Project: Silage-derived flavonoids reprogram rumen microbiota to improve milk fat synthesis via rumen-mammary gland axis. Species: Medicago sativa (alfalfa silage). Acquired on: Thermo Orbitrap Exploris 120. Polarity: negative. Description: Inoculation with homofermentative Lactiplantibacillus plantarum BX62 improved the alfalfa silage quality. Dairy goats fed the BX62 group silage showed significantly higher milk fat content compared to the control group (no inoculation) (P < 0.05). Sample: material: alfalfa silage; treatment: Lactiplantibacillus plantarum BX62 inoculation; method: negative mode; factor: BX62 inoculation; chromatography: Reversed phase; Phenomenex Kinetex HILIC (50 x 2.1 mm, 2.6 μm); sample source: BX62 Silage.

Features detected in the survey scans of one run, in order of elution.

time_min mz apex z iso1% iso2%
3.76 242.1750 2.6e6 - - -
3.76 958.0024 2.1e6 - - -
3.76 331.2374 1.5e6 - - -
3.76 281.1384 1.4e6 - - -
3.76 332.1521 1.1e6 - - -
3.77 205.1224 3.5e6 - - -
3.77 492.2453 2.6e6 2 66 -
3.77 249.1117 2.1e6 - - -
3.77 265.1434 1.9e6 - - -
3.77 365.1595 1.4e6 - - -
3.77 1129.1057 1.2e6 - - -
3.77 434.0896 3.7e6 - - -
3.77 314.1958 2.8e6 - - -
3.77 255.1590 2.8e6 - - -
3.77 269.1745 2.7e6 - - -
3.77 112.9874 2.6e6 - - -
3.77 390.1002 1.7e6 - - -
3.77 651.1321 1.6e6 - - -
3.77 463.1039 1.4e6 - - -
3.77 441.1202 1.0e6 - - -
3.78 343.0807 5.0e6 1 21 -
3.78 393.2402 4.9e6 1 36 25
3.78 398.2109 3.6e6 2 38 -
3.78 956.9785 3.5e6 - - -
3.78 415.0805 1.9e6 - - -
3.78 1059.4967 1.5e6 1 56 -
3.78 681.4193 1.5e6 - - -
3.78 373.0920 1.1e6 - - -
3.78 935.4716 1.1e6 2 124 -
3.78 428.0830 1.1e6 - - -
3.78 443.2464 1.0e6 - - -
3.79 1015.4993 3.7e6 2 71 -
3.79 420.2586 2.6e6 - - -
3.79 357.2632 2.3e6 1 31 -
3.79 444.2590 1.9e6 - - -
3.79 649.3933 1.8e6 1 39 -
3.79 974.4921 1.6e6 - - -
3.79 867.4171 1.3e6 2 96 -
3.79 573.2896 1.1e6 2 55 -
3.79 927.9585 1.0e6 - - -
